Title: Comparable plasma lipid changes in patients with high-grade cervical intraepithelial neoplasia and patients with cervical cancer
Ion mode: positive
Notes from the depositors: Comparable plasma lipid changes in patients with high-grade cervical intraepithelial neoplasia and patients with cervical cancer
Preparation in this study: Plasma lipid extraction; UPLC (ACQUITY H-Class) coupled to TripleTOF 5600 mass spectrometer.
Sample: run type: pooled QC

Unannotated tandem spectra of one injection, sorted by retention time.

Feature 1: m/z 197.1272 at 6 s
strong (>30%): 197.131 197.127 155.084 113.035 152.928
medium (5-30%): 155.079 99.099

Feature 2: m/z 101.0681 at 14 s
strong (>30%): 101.070 59.062 59.072 60.046 82.996
medium (5-30%): 54.990 54.999 56.986 56.991 57.051 58.064 58.073 60.050 83.008

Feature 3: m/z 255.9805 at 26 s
strong (>30%): 239.151 239.144 239.138 196.916
medium (5-30%): 255.979 196.912 133.083 89.058

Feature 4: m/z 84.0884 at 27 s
strong (>30%): 84.085
medium (5-30%): 57.081

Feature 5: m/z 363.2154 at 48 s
strong (>30%): 363.212 363.220
medium (5-30%): 280.895 318.977 327.189

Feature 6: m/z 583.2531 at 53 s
strong (>30%): 583.252 583.258 299.136 299.146

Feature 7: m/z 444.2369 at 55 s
strong (>30%): 444.234 444.243
medium (5-30%): 115.073 179.174 321.206 335.228 342.913 345.201 356.271 358.908 363.244 380.658 384.026 384.923

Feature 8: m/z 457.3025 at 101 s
strong (>30%): 457.306 457.297 59.061
medium (5-30%): 440.270 440.261 440.279 423.243 440.255 59.071 311.122 423.232

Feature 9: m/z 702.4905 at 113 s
strong (>30%): 702.495 702.480 702.488
medium (5-30%): 518.315 177.116 221.129 578.821 580.791 595.863 596.242 596.888

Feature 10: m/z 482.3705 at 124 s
strong (>30%): 482.365 465.382 227.199 283.168 465.357 465.367 465.373
medium (5-30%): 184.069 465.339

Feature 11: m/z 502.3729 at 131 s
strong (>30%): 502.366 502.375
medium (5-30%): 485.348 485.358 359.208 485.339
weak (<5%): 71.093

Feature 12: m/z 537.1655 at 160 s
strong (>30%): 537.166
medium (5-30%): 496.348 504.103 281.046 282.049 477.166 477.184 496.342 496.354 504.096 520.127 520.140

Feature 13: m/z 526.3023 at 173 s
strong (>30%): 526.303 526.310
medium (5-30%): 104.107 509.401 524.667 509.392

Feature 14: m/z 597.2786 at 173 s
strong (>30%): 496.341 496.335 496.351 496.329 597.276
medium (5-30%): 496.316

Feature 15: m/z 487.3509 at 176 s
strong (>30%): 487.352 487.358 346.330 346.338
medium (5-30%): 346.354
weak (<5%): 86.103 211.148

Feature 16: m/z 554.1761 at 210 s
strong (>30%): 371.098 554.169 371.106 371.090 554.182 371.111 537.139
medium (5-30%): 223.061 297.081 315.087 519.132

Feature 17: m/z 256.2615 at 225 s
strong (>30%): 256.262 239.144 239.149 239.153 239.140 256.258
medium (5-30%): 84.081 127.088 133.082 165.091 196.918

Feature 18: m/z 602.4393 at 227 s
strong (>30%): 602.443 602.432
medium (5-30%): 593.928 133.078 185.088

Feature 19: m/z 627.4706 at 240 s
strong (>30%): 627.463 627.477 627.470
medium (5-30%): 104.112
weak (<5%): 104.102

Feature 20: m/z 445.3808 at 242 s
strong (>30%): 445.382 445.376 59.066 59.061
medium (5-30%): 341.019 429.092 427.367 429.083

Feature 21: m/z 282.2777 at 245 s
strong (>30%): 282.277
medium (5-30%): 265.244
weak (<5%): 81.070 149.027 151.028 239.156 247.235 264.205 265.106 265.159

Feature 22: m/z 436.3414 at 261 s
strong (>30%): 436.345 391.286 149.022 391.278 419.375
medium (5-30%): 419.383 279.154 377.135 391.266

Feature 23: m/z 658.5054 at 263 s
strong (>30%): 658.501 658.511
medium (5-30%): 459.282 99.122 599.188 614.786 614.870 615.960 617.157 641.470

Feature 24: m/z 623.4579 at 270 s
strong (>30%): 623.458 623.451
medium (5-30%): 571.443 59.063 502.815 579.829
weak (<5%): 59.059

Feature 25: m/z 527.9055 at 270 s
strong (>30%): 527.909 527.899
medium (5-30%): 519.406 519.383 133.085 518.891 519.370

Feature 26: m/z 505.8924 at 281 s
strong (>30%): 505.886 505.893
medium (5-30%): 497.383 497.371 497.396
weak (<5%): 59.059 504.327

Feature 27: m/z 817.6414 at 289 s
strong (>30%): 817.648 817.640 817.631
medium (5-30%): 404.881 413.843 426.382 695.888 712.943 713.905 727.358 737.875 746.786 755.650 755.856

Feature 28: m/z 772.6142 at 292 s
strong (>30%): 772.624 772.612
medium (5-30%): 195.129 710.835 710.903 712.162 712.347 714.762 728.197 729.196 737.453

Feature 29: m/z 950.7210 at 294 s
strong (>30%): 950.712 950.720 950.729
weak (<5%): 353.216

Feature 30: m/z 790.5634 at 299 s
strong (>30%): 790.568
medium (5-30%): 772.584 184.072 269.155 666.612 690.504 706.599 728.287 730.790 731.394 731.998 737.532 746.943
